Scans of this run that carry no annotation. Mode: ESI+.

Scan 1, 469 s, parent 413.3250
413.3199	100
321.1343	35
247.2440	21
161.1332	18
263.2203	18
233.1973	17
350.1081	16
393.1948	16
408.8581	15
259.2410	14
312.3322	14
382.7318	13
216.1741	12
396.2554	10
411.2844	9

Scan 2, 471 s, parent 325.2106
325.2146	100
161.1258	23
118.1352	19
323.1387	19
91.0507	17
261.1837	17
323.3785	13
154.0553	11
322.8025	9
239.0574	8
166.9530	6
188.8737	5
256.2728	3

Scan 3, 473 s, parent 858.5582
858.5507	100
855.5368	46
857.0375	45
311.2956	40
855.9963	39
856.8816	34
816.8737	33
849.3533	33
698.4534	32
856.4774	32
313.2194	32
226.9513	30
767.8682	30
850.0379	30
855.0747	29
788.5556	28
449.1722	27
839.2212	26
325.2134	24
421.8872	24
776.7235	24
849.5157	24
153.0096	23
856.3049	23
227.1973	22
362.9321	22
854.9193	22
366.8349	22
840.0632	22
430.9331	21
854.5295	21
721.1426	20
856.8350	20
805.0900	18
856.5460	18
779.9608	18

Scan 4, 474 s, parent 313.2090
313.2118	100
135.0433	29
296.7044	28
311.2571	27
274.1032	22
310.2642	18
311.1729	16

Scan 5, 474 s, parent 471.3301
471.3282	100
361.1960	29
453.8089	29
427.3134	28
337.1113	28
267.0903	27
339.3332	25
435.1040	25
320.2329	22
435.3241	22
218.9456	21
469.3261	20
309.3114	19
428.1531	18
469.2700	18
332.9364	17
420.4945	16
362.9344	15
462.7094	14
467.2415	12
469.1536	11
354.3557	9
469.4856	8
469.0415	7
167.9291	4

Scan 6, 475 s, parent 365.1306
211.0749	100
249.8770	84
235.1316	79
242.7273	75
363.2643	67
327.1583	66
183.0978	62
226.9545	61
324.7077	56
243.0933	54
239.0513	49
149.0302	36
325.8384	26
158.9529	16
330.9891	10

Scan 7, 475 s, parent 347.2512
347.2509	100
277.1763	22
330.3232	22
135.0534	19
254.2663	19
105.0341	19
186.9258	14
345.2359	14

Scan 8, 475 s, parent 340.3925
340.3943	100
163.0796	43
338.1053	35
338.2769	29
105.0301	29
197.1717	28
321.3238	24
338.1500	24
295.1842	20
139.1784	4

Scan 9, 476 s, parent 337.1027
337.1021	100
223.1833	10
236.9020	10
269.0880	8
95.9015	8
315.2590	8
335.2429	6
226.2175	5
316.1572	1

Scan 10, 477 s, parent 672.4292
672.4357	100
226.9501	36
652.7331	30
536.8725	29
653.0721	28
533.2125	26
608.6884	25
624.4124	25
597.4322	24
670.7900	24
624.0856	23
649.8839	22
669.9655	22
649.9498	22
669.9154	22
653.7101	21
311.2919	20
647.0709	20
653.4032	20
670.4719	20
647.4051	19
642.3962	19
283.2599	18
460.8658	18
242.9164	17
288.1143	17
365.1482	16
661.9493	16
345.1802	16
669.7866	15

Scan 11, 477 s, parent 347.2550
347.2563	100
161.0323	30
179.0056	30
275.1619	29
320.9028	26
136.9543	21
330.7428	19
333.3359	17

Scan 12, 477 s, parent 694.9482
694.9462	100
692.4884	73
691.7497	72
676.8880	42
609.0322	40
691.4072	40
648.3677	39
671.4515	37
691.4756	37
653.0793	35
655.1511	35
216.9241	34
624.0458	33
631.4510	33
651.4171	32
500.3145	31
671.3741	30
424.9344	30
226.9454	29
362.9191	29
640.3799	29
336.9687	28
671.0905	28
337.0977	27
345.7426	27
653.4048	27
690.0157	27
250.9415	27
624.3839	26
627.1372	26
690.9728	26
691.9732	26
338.1133	25
557.0267	25
692.9896	25
676.1063	24

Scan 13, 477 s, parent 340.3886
338.1129	100
251.2758	38
163.0744	36
321.3114	32
319.0195	30
301.2090	29
214.8244	27
327.0107	26
226.9514	25
311.7594	25
334.0085	24
324.2595	22
297.1639	17
337.6523	17

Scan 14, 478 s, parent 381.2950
381.2899	100
337.9081	36
207.1432	30
295.2147	22
256.7666	19

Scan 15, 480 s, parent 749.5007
749.5013	100
508.3152	36
365.1376	31
746.5640	30
336.2129	29
227.1974	28
309.1259	27
681.4526	27
726.4816	27
228.2155	26
281.7111	24
551.2687	24
607.8786	24
747.5192	22
235.1987	21
745.4768	21
107.0797	19
606.3926	19
705.4830	19
746.5153	19
615.1531	17
547.9651	9
614.0084	4

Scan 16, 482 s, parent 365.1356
365.1355	100
226.9622	11
240.2622	10
363.2030	10
306.1621	10
351.8872	8
195.9411	8
335.7715	8
363.2340	8
243.0934	7
126.0112	7
322.1306	7
280.7766	6
136.9450	6
363.2644	6
360.9654	4
338.8164	4
348.2267	3
363.1582	3
250.1288	3

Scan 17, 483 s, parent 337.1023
337.1040	100
312.2552	16
321.3238	12
122.9247	12
132.9957	12
335.1721	11
296.2932	11
322.2986	10
263.2013	10
335.2652	9
135.0464	8
318.8810	8
119.0585	6

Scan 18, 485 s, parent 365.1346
365.1360	100
274.0334	12
158.9604	10
247.9830	10
362.2401	10
293.0706	10
321.2696	10
347.2461	10
273.7271	9
363.1953	9
102.0507	9
111.0934	9
349.3076	8
226.9420	8
203.0754	7
284.3390	7
153.8352	5
348.9171	4

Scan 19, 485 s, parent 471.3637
471.3618	100
440.8178	27
407.3189	21
200.0659	19
316.6628	18
233.0482	16
81.0407	15
174.9121	15
468.4028	15
408.6646	12
148.9959	12
469.8297	9
314.7602	8
149.1320	7
403.7746	5
401.9689	2

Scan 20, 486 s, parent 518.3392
518.3408	100
515.8615	12
516.3627	11
515.4045	5
516.3176	4
507.3678	4
245.1327	4
379.9175	4
138.0790	4
254.1403	4
507.3319	4
507.8537	4
515.3356	4
395.7204	4
434.8291	4
514.6520	4
516.4369	4
516.5908	4
513.8846	3
188.1027	3
516.5139	3
158.9633	3
396.7267	3
470.7749	3
313.2894	3
226.9570	3
345.9454	3

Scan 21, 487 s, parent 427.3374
427.3361	100
226.9496	40
346.0195	28
311.2926	22
425.2945	21
346.1750	20
423.7281	20
394.2449	19
237.8858	16
338.2810	16
343.3368	15
425.2003	14
292.8764	13
424.3183	12
420.4406	11
329.2417	9
331.2926	8
373.9590	4

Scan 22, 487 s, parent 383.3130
383.3105	100
381.2854	37
337.3774	29
269.8715	28
340.1835	23
381.1871	21
336.9680	21
262.1039	20
367.3567	19
367.3262	18
122.9906	17
362.0961	15
341.1722	14
189.9278	12
325.1698	9

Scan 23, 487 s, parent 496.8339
496.8296	100
426.4365	16
146.9887	14
493.8437	13
494.3517	13
485.3354	12
318.8696	12
494.5577	12
482.5157	11
362.9312	10
475.9453	10
495.3133	10
288.1779	10
241.2375	10
182.0888	9
427.3289	9
485.8459	9
495.2778	9
226.9479	8
449.0421	8
385.7472	7
174.1863	7
476.9402	6

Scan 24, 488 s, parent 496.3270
496.3291	100
226.9560	13
240.2246	12
493.8375	11
428.2098	10
485.8528	10
493.3352	9
385.7394	8
494.5507	7
485.3353	7
430.9169	7
150.0619	6
203.1208	6
292.9241	6
492.2484	5
494.4720	5
493.2999	5
494.5635	5
194.1561	5
237.0792	4
241.1973	4

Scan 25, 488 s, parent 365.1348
365.1360	100
233.7780	12
202.9903	12
158.0054	10
355.7763	10
243.0990	10
266.2544	9
354.7822	9
363.2218	9
198.1646	8
247.9892	8
363.1535	8
318.8376	8
251.1303	7
360.3673	7
129.0338	6
158.9626	6
260.3251	6
339.2151	6
311.0107	5
363.3145	5
319.1469	4
349.7466	3
352.0246	3
321.1982	3

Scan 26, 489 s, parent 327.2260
327.2255	100
325.2014	31
112.0839	28
183.1676	22
249.2386	21
284.2704	21
303.2850	20
136.1146	19
245.1891	19
310.1903	18
285.2799	16
325.2564	14
313.2228	13
110.9279	11
317.9679	9

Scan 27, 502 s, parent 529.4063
529.4056	100
527.2172	5
492.4738	5
226.9491	5
495.8319	4
508.5792	4
418.7325	4
526.8196	4
366.1258	3
430.9120	3
465.2423	3
362.9388	3
175.0280	3
365.1477	3
498.5924	3
299.8733	3
322.8592	3
144.9760	3
296.3029	3
337.1035	3
275.8453	3
347.7768	3
516.7087	3
183.8280	3
443.3666	3
525.0396	3
527.3723	3
199.0567	2
368.6857	2
406.8160	2
464.2383	2
325.2167	2
431.9207	2
393.0645	2
247.8483	2
524.0868	2

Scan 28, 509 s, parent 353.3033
353.3026	100
331.3051	46
117.0753	21
244.2210	21
344.3672	21
314.3054	21
313.2888	20
147.0855	19
351.1929	19
333.2777	18
113.0722	16
333.3032	16
332.3005	15
295.2867	15
315.2941	11

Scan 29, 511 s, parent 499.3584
499.3596	100
226.9534	52
294.9394	40
496.3241	21
485.7875	19
271.1124	19
463.8011	19
404.8274	18
309.2619	17
429.0136	17
304.1867	15
362.9206	14
144.8370	13
227.9597	13
140.0295	12
475.9023	12
497.3356	11
422.3121	11
397.2267	11
492.8980	11
388.8537	10
430.9121	7
476.0412	7
256.1928	3
327.6945	3

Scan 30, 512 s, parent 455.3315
455.3328	100
436.3492	29
272.8813	27
408.7649	25
371.2426	24
453.3541	23
452.3079	20
453.2947	18
184.1032	16
397.3491	16
145.0094	12

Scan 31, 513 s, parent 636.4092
636.4126	100
226.9506	23
362.9151	14
633.9254	12
634.4365	12
283.2561	12
498.8979	12
430.9188	11
158.9640	10
608.1721	10
614.4020	9
622.3804	9
255.2480	8
567.9584	8
255.2281	7
499.9088	7
607.4066	7
238.2238	7
252.2261	7
255.2383	7
293.1594	7
633.0667	7
281.2465	6
311.3140	6
566.8861	6
633.3822	6

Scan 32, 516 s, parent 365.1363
365.1365	100
158.9729	8
233.2675	7
140.8316	6
226.9469	6
252.8781	5
211.1125	5
299.1986	4
360.7347	2
79.9890	2

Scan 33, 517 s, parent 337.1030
337.1045	100
301.3024	21
292.0806	20
225.2247	17
334.3033	15
335.2064	12
122.1184	11
188.9859	2

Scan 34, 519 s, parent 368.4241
368.4221	100
366.1398	94
151.9408	22
320.8676	22
139.1433	20
232.0898	20
343.1278	18
133.0602	17
258.3004	12
366.3821	9
301.7728	7
328.3226	5

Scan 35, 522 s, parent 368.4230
368.4250	100
366.1368	33
146.0831	10
244.1153	9
285.9394	8
337.2831	8
252.8844	7
217.8338	6
301.2056	6
366.4006	6
365.1863	6
160.0815	6
185.8876	6
309.9067	5
184.8877	4
304.3086	2
204.1664	2

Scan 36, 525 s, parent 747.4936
226.9556	100
744.9969	59
109.0242	58
297.2044	58
737.5026	57
261.9428	55
731.6767	55
639.6233	52
678.0884	52
593.4290	49
132.9862	48
472.9106	48
726.4423	48
721.1252	45
158.9640	44
517.1156	44
238.0240	43
612.2573	43
509.4140	42
654.3195	42
745.5286	41
575.3625	40
682.8182	40
709.3846	39

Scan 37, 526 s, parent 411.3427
411.3423	100
259.2375	15
396.3223	13
301.2187	13
327.2979	11
353.8604	10
409.2118	10
214.8560	9
319.8903	9
392.9221	9
378.1504	8
153.8820	7
329.3174	6
407.7516	5
243.8163	4
192.9155	4
273.2530	4
365.3147	4
269.7145	3

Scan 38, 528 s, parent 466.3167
466.3176	100
210.9734	8
424.4828	7
455.3282	6
455.8060	6
464.3208	6
342.1764	6
461.4723	6
340.7164	6
464.2893	5
463.8397	4
463.9641	4
352.7871	4
427.2758	4
462.5632	4
416.7841	3
226.9542	3
464.4529	3

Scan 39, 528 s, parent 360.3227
360.3197	100
226.9542	65
341.8636	30
158.9653	26
101.1060	24
163.0692	23
315.1490	18
311.1830	17
304.0444	13
356.3738	7

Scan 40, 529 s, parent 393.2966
393.2945	100
149.0235	27
94.0181	13
279.1604	12
114.1392	11
121.0276	11
129.8764	11
318.1560	10
150.0182	10
391.3973	9
260.1295	9
301.2745	9
105.8904	7
167.0300	7
202.0078	7
165.1268	7
113.1378	5
344.2599	4
321.3199	2
279.3374	2

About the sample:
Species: Homo sapiens
Instrument: maXis
Study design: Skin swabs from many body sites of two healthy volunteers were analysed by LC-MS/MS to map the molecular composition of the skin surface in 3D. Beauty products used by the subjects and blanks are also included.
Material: skin swab
Clinical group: healthy
Extract: ethanol-water (1:1)
Method: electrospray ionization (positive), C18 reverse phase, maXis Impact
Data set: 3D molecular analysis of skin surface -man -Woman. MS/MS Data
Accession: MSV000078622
